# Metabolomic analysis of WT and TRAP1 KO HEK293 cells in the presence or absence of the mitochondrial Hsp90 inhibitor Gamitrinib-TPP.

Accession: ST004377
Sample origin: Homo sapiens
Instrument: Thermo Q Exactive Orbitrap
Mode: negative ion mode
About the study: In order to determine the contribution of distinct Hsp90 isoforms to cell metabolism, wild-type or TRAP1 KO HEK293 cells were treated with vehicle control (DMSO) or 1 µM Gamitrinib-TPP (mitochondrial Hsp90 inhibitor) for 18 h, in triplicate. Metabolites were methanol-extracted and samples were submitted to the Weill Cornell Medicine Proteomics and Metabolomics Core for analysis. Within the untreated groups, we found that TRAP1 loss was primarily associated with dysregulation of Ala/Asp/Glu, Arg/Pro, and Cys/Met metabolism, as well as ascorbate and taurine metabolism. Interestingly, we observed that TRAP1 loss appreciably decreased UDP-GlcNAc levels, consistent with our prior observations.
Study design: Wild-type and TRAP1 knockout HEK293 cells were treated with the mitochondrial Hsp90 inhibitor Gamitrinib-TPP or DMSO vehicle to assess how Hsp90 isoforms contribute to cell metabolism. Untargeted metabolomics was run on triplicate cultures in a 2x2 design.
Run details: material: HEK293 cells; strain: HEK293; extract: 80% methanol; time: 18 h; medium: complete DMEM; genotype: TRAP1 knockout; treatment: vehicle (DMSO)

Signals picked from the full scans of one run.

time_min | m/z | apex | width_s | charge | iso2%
12.91 | 114.020 | 6.7e5 | 370 | - | -
12.94 | 96.973 | 3.3e5 | 21 | - | -
12.98 | 314.906 | 1.2e6 | 48 | - | -
12.98 | 112.986 | 6.6e5 | 13 | - | -
12.98 | 137.941 | 3.3e5 | 40 | - | -
13.09 | 143.108 | 5.1e5 | 10 | - | -
13.13 | 334.880 | 1.9e6 | 39 | - | -
13.13 | 112.986 | 6.0e5 | 4 | - | -
13.13 | 394.846 | 4.9e5 | 25 | 1 | -
13.17 | 145.014 | 4.9e6 | 16 | 1 | -
13.20 | 101.024 | 1.2e6 | 234 | - | -
13.26 | 97.041 | 5.8e5 | 358 | - | -
13.26 | 406.076 | 5.0e5 | 14 | 1 | -
13.28 | 308.099 | 9.8e5 | 13 | 1 | -
13.35 | 230.991 | 6.8e5 | 17 | 1 | -
13.35 | 184.002 | 3.6e5 | 17 | - | -
13.39 | 133.014 | 5.1e7 | 18 | 1 | 1
13.39 | 166.994 | 1.0e6 | 124 | - | -
13.43 | 96.970 | 1.5e7 | 31 | - | -
13.43 | 115.004 | 2.5e6 | 19 | 1 | -
13.43 | 272.948 | 3.9e5 | 19 | - | -
13.46 | 168.991 | 7.1e5 | 18 | - | -
13.50 | 236.988 | 4.5e5 | 19 | - | -
13.50 | 316.954 | 4.4e5 | 19 | - | -
13.50 | 314.966 | 3.3e5 | 14 | 1 | -
13.54 | 603.969 | 4.4e5 | 16 | - | -
13.56 | 565.051 | 5.4e6 | 13 | 1 | 5
13.56 | 357.000 | 4.7e5 | 15 | 1 | -
13.58 | 505.989 | 1.4e7 | 17 | - | -
13.58 | 259.023 | 1.6e6 | 16 | 1 | 3
13.58 | 263.476 | 1.2e6 | 17 | 2 | -
13.58 | 293.486 | 6.7e5 | 15 | 2 | -
13.58 | 217.003 | 6.1e5 | 19 | - | -
13.60 | 426.023 | 2.1e6 | 16 | 1 | 3
13.60 | 78.959 | 1.1e6 | 26 | - | -
13.60 | 127.015 | 8.8e5 | 128 | - | -
13.60 | 83.025 | 3.3e5 | 367 | - | -
13.63 | 527.971 | 5.5e5 | 19 | 1 | -
13.63 | 129.056 | 4.9e5 | 363 | - | -
13.63 | 252.491 | 4.9e5 | 17 | - | -
13.63 | 625.955 | 4.3e5 | 22 | 1 | -
13.63 | 587.982 | 4.1e5 | 17 | 1 | 19
13.65 | 506.992 | 1.6e6 | 17 | 1 | -
13.67 | 112.986 | 6.3e5 | 112 | - | -
13.69 | 89.025 | 3.3e6 | 23 | - | -
13.69 | 236.903 | 5.1e5 | 33 | - | -
13.69 | 374.847 | 5.0e5 | 24 | 1 | 8
13.71 | 314.880 | 2.1e6 | 26 | - | -
13.73 | 254.914 | 4.0e6 | 35 | - | -
13.73 | 402.995 | 2.9e6 | 15 | 1 | 3
13.75 | 135.945 | 1.1e6 | 25 | - | -
13.80 | 137.941 | 3.9e5 | 23 | - | -
13.84 | 152.986 | 5.9e5 | 18 | - | -
13.86 | 175.036 | 4.9e6 | 16 | 1 | 4
13.86 | 132.030 | 1.9e6 | 16 | 1 | -
13.93 | 174.947 | 5.7e6 | 56 | - | -
13.93 | 252.925 | 2.8e6 | 52 | - | -
13.93 | 234.914 | 1.4e6 | 51 | - | -
13.93 | 330.902 | 1.0e6 | 40 | 1 | -
13.93 | 312.891 | 9.6e5 | 40 | - | -
13.93 | 348.912 | 4.4e5 | 39 | 1 | 9
13.95 | 246.062 | 4.9e5 | 22 | 1 | -
13.99 | 272.000 | 1.1e6 | 17 | 1 | 4
14.04 | 402.011 | 3.4e5 | 17 | 1 | -
14.08 | 89.025 | 3.3e6 | 27 | - | -
14.08 | 146.046 | 3.2e5 | 42 | - | -
14.10 | 611.151 | 5.0e6 | 14 | 1 | 9
14.10 | 305.069 | 3.7e6 | 13 | 2 | -
14.10 | 262.963 | 1.6e6 | 21 | 1 | 4
14.10 | 633.133 | 4.7e5 | 16 | 1 | 11
14.16 | 184.986 | 1.3e7 | 17 | 1 | 1
14.16 | 288.960 | 6.0e5 | 14 | - | -
14.19 | 226.942 | 1.2e6 | 16 | 1 | 3
14.19 | 340.941 | 7.1e5 | 19 | 1 | 4
14.19 | 244.953 | 4.7e5 | 17 | - | -
14.19 | 366.937 | 4.6e5 | 16 | 1 | -
14.25 | 440.133 | 4.5e5 | 14 | 1 | -
14.30 | 489.077 | 1.1e6 | 12 | 1 | 5
14.36 | 401.061 | 3.0e6 | 13 | 1 | 3
14.36 | 461.028 | 5.1e5 | 14 | 1 | -
14.36 | 443.017 | 4.9e5 | 14 | 1 | 16
14.36 | 607.178 | 4.1e5 | 10 | 1 | -
14.38 | 303.084 | 1.5e7 | 14 | 1 | 2
14.38 | 141.017 | 4.8e6 | 63 | - | -
14.38 | 285.073 | 2.6e6 | 13 | 1 | 2
14.45 | 168.981 | 9.0e5 | 16 | - | -
14.47 | 261.073 | 2.7e6 | 11 | 1 | 1
14.49 | 78.959 | 5.6e5 | 5 | - | -
14.54 | 247.057 | 8.8e5 | 12 | 1 | -
14.54 | 471.066 | 4.0e5 | 11 | 1 | -
14.56 | 88.988 | 1.1e6 | 26 | 1 | -
14.56 | 401.051 | 4.7e5 | 11 | 1 | -
14.58 | 322.930 | 4.1e5 | 24 | - | -
14.60 | 78.959 | 1.0e6 | 7 | - | -
14.65 | 96.960 | 8.5e6 | 8 | - | -
14.65 | 166.975 | 5.1e6 | 20 | 1 | -
14.65 | 89.025 | 3.1e6 | 24 | - | -
14.65 | 244.953 | 1.9e6 | 21 | 1 | 4
14.65 | 216.919 | 3.5e5 | 18 | - | -
14.67 | 174.938 | 3.1e6 | 20 | - | -
14.67 | 334.958 | 4.4e5 | 12 | - | -
14.69 | 264.943 | 4.3e6 | 12 | 1 | 5
14.69 | 176.927 | 5.7e5 | 13 | - | -
14.69 | 98.956 | 4.5e5 | 22 | - | -
14.73 | 96.960 | 9.5e6 | 14 | - | -
14.73 | 194.928 | 7.3e6 | 12 | - | -
14.73 | 194.937 | 1.0e6 | 20 | - | -
14.73 | 196.923 | 6.6e5 | 12 | - | -
14.73 | 216.910 | 5.4e5 | 14 | - | -
14.80 | 482.962 | 3.5e6 | 17 | 1 | 4
14.80 | 402.995 | 1.0e6 | 17 | 1 | 3
14.80 | 252.915 | 1.0e6 | 22 | - | -
14.82 | 504.944 | 3.6e5 | 21 | 1 | -
14.84 | 270.926 | 2.0e6 | 26 | - | -
14.84 | 348.903 | 8.1e5 | 25 | 1 | 12
14.86 | 138.971 | 8.1e5 | 18 | - | -
14.93 | 254.914 | 6.9e5 | 21 | - | -
14.93 | 135.945 | 5.2e5 | 16 | - | -
14.97 | 174.947 | 4.1e6 | 82 | - | -
15.00 | 176.936 | 3.3e5 | 45 | - | -
15.02 | 141.017 | 4.7e6 | 43 | - | -
15.08 | 481.978 | 9.7e5 | 20 | 1 | 4
15.08 | 423.126 | 3.4e5 | 16 | 1 | -
15.17 | 191.020 | 4.2e7 | 29 | - | -
15.17 | 294.994 | 6.8e5 | 30 | 1 | -
15.21 | 111.009 | 1.1e6 | 28 | 1 | -
15.24 | 192.023 | 2.9e6 | 26 | 1 | 2
15.24 | 87.009 | 1.2e6 | 333 | - | -
15.26 | 89.025 | 3.2e6 | 25 | - | -
15.26 | 173.009 | 1.5e6 | 17 | 1 | -
15.26 | 372.971 | 9.3e5 | 25 | - | -
15.26 | 129.020 | 6.1e5 | 20 | 1 | -
15.30 | 338.989 | 7.5e5 | 34 | - | -
15.35 | 96.970 | 3.2e6 | 21 | - | -
15.41 | 89.025 | 3.2e6 | 12 | - | -
15.41 | 112.986 | 6.2e5 | 228 | - | -
15.59 | 422.088 | 5.9e5 | 16 | 1 | 5
15.61 | 304.079 | 9.6e5 | 15 | 1 | -
15.61 | 127.015 | 8.4e5 | 11 | - | -
15.76 | 89.025 | 3.2e6 | 26 | - | -
15.76 | 330.902 | 8.0e5 | 58 | 1 | 10
15.76 | 312.892 | 7.1e5 | 61 | - | -
15.78 | 252.925 | 2.3e6 | 63 | - | -
15.78 | 348.913 | 3.5e5 | 59 | 1 | 11
15.81 | 234.914 | 1.1e6 | 63 | - | -
15.81 | 127.015 | 8.2e5 | 9 | - | -
15.81 | 135.945 | 5.7e5 | 57 | - | -
15.83 | 521.984 | 6.6e5 | 20 | 1 | -
15.85 | 155.002 | 4.1e6 | 13 | - | -
16.11 | 196.895 | 3.4e5 | 28 | - | -
16.22 | 89.025 | 3.3e6 | 24 | - | -
16.22 | 248.024 | 2.2e6 | 21 | 1 | 5
16.22 | 204.034 | 9.9e5 | 22 | 1 | 4
16.29 | 89.025 | 3.0e6 | 11 | - | -
16.40 | 208.935 | 1.3e6 | 75 | - | -
16.42 | 154.948 | 3.4e5 | 75 | - | -
16.44 | 145.098 | 4.1e6 | 29 | 1 | -
16.44 | 210.932 | 5.2e5 | 72 | - | -
16.44 | 227.102 | 4.5e5 | 30 | - | -
16.47 | 319.064 | 9.7e5 | 36 | - | -
16.55 | 89.025 | 3.2e6 | 5 | - | -
16.55 | 127.015 | 8.9e5 | 47 | - | -
16.64 | 89.025 | 3.1e6 | 13 | - | -
16.64 | 166.994 | 9.8e5 | 68 | - | -
16.75 | 154.948 | 3.4e5 | 8 | - | -
16.86 | 154.948 | 3.2e5 | 5 | - | -
16.93 | 89.025 | 3.1e6 | 17 | - | -
16.97 | 155.002 | 4.2e6 | 184 | - | -
16.99 | 173.104 | 2.7e6 | 29 | 1 | -
17.01 | 94.981 | 4.8e5 | 344 | - | -
17.01 | 154.948 | 3.7e5 | 22 | - | -
17.03 | 255.108 | 3.9e5 | 27 | 1 | -
17.23 | 116.929 | 1.8e6 | 108 | - | -
17.25 | 194.906 | 7.7e6 | 110 | - | -
17.25 | 272.884 | 1.8e6 | 67 | - | -
17.25 | 195.906 | 1.2e6 | 105 | - | -
17.25 | 192.912 | 3.9e5 | 77 | - | -
17.25 | 273.883 | 3.3e5 | 80 | 1 | -
17.32 | 89.025 | 3.1e6 | 13 | - | -
17.45 | 320.063 | 1.4e7 | 17 | 1 | 2
17.45 | 302.052 | 3.6e6 | 17 | 1 | 2
17.45 | 342.045 | 6.7e5 | 17 | 1 | -
17.49 | 127.015 | 8.9e5 | 58 | - | -
17.54 | 89.025 | 3.2e6 | 14 | - | -
17.67 | 154.948 | 3.5e5 | 24 | - | -
17.73 | 89.025 | 3.2e6 | 12 | - | -
17.73 | 101.025 | 7.2e5 | 110 | - | -
17.78 | 112.937 | 3.4e5 | 18 | - | -
17.87 | 116.035 | 3.3e5 | 391 | - | -
18.00 | 166.994 | 9.3e5 | 62 | - | -
18.06 | 141.017 | 6.1e6 | 189 | - | -
18.13 | 89.025 | 3.3e6 | 24 | - | -
18.13 | 154.948 | 3.4e5 | 20 | - | -
18.28 | 234.914 | 4.3e5 | 83 | - | -
18.35 | 154.948 | 3.2e5 | 5 | - | -
18.48 | 154.948 | 3.5e5 | 20 | - | -
18.50 | 406.903 | 7.5e5 | 92 | - | -
18.61 | 135.945 | 5.8e5 | 79 | - | -
18.61 | 87.020 | 4.7e5 | 370 | - | -
18.64 | 89.025 | 3.4e6 | 28 | - | -
